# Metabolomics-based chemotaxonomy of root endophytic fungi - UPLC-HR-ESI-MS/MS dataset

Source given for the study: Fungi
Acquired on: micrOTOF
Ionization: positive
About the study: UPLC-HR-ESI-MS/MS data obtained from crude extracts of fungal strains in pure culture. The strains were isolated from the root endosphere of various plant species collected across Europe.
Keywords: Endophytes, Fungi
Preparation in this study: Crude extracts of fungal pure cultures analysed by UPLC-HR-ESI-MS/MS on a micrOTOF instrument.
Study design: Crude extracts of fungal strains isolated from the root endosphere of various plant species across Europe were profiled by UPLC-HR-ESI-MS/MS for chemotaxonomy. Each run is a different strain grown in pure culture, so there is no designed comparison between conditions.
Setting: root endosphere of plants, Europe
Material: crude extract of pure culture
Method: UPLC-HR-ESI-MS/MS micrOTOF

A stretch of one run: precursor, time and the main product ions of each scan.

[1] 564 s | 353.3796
107.0456 = 100; 95.0799 = 50; 135.0823 = 44; 95.0861 = 39; 165.0844 = 36; 95.0737 = 34; 137.0975 = 34; 179.1374 = 31; 109.0989 = 28; 107.0916 = 24; 149.1216 = 24; 102.1229 = 22; 181.0893 = 22; 180.1333 = 21

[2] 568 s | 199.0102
120.0402 = 100; 107.0850 = 77; 116.0589 = 74; 116.0794 = 42

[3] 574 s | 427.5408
173.0862 = 100; 95.0799 = 99; 95.0861 = 93; 135.1118 = 88; 123.1143 = 71; 95.0737 = 65; 145.1008 = 65; 95.0923 = 58; 284.1663 = 54; 109.0922 = 52; 283.1609 = 49; 271.1506 = 48; 269.1880 = 48; 107.0785 = 47

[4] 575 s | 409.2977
199.0063 = 100; 199.0153 = 83; 198.9974 = 70; 199.0243 = 45; 187.9735 = 34; 107.0850 = 33; 198.9884 = 28; 107.0916 = 25; 187.9648 = 25; 149.0984 = 23; 187.9823 = 22; 217.1503 = 22; 109.0657 = 21; 149.0906 = 21

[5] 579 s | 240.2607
116.0589 = 100; 107.0850 = 88; 116.0657 = 88; 135.0380 = 83; 107.0916 = 80; 141.0594 = 75; 117.0668 = 67; 118.0653 = 67; 141.0670 = 67; 143.0806 = 62; 144.0927 = 62; 187.1038 = 62; 225.1495 = 62; 225.1590 = 62

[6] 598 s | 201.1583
141.0670 = 100; 116.9844 = 89; 135.9473 = 77; 128.0892 = 71; 185.1197 = 60; 155.8976 = 57; 160.1122 = 57; 96.0795 = 34; 96.0857 = 31

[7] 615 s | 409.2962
195.1104 = 100; 107.0784 = 72; 321.2198 = 68; 123.1143 = 43; 157.1050 = 42; 241.1478 = 40; 309.2229 = 40; 293.1761 = 39; 409.3010 = 39; 263.1681 = 37; 238.1688 = 36; 280.1764 = 36; 319.1969 = 36; 102.1293 = 33

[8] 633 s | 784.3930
244.1255 = 100; 244.1354 = 89; 184.0756 = 73; 244.1155 = 68; 184.0670 = 64; 411.6815 = 62; 184.0842 = 61; 411.6557 = 54; 184.0584 = 46; 244.1453 = 44; 649.8422 = 43; 184.0928 = 34; 362.1974 = 34; 262.1388 = 33

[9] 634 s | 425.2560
411.6815 = 100; 95.0861 = 84; 411.6557 = 74; 95.0799 = 63; 95.0923 = 62; 256.9514 = 60; 411.7588 = 59; 119.0819 = 58; 119.0888 = 58; 245.0193 = 58; 162.9858 = 52; 256.9413 = 48; 162.9777 = 47; 213.1354 = 44

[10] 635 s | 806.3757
244.1255 = 100; 244.1155 = 97; 806.3695 = 94; 806.3875 = 89; 649.8422 = 72; 435.3092 = 69; 435.2959 = 67; 411.6557 = 61; 244.1354 = 60; 244.1056 = 60; 411.6815 = 56; 411.7588 = 50; 435.3224 = 48; 262.1388 = 46

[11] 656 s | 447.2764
411.6814 = 100; 411.7587 = 93; 127.0777 = 80; 411.6556 = 78; 127.0706 = 70; 121.1001 = 68; 123.1142 = 54; 189.0897 = 54; 193.0753 = 52; 121.1071 = 50; 189.0810 = 49; 123.1072 = 47; 127.0849 = 47; 425.2837 = 46

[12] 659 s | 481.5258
409.3009 = 100; 409.2881 = 95; 411.6814 = 94; 411.7587 = 72; 409.3138 = 56; 227.0211 = 54; 411.6556 = 54; 211.1281 = 50; 409.2752 = 50; 175.1393 = 48; 411.7330 = 47; 227.0307 = 46; 102.1229 = 43; 181.0123 = 42
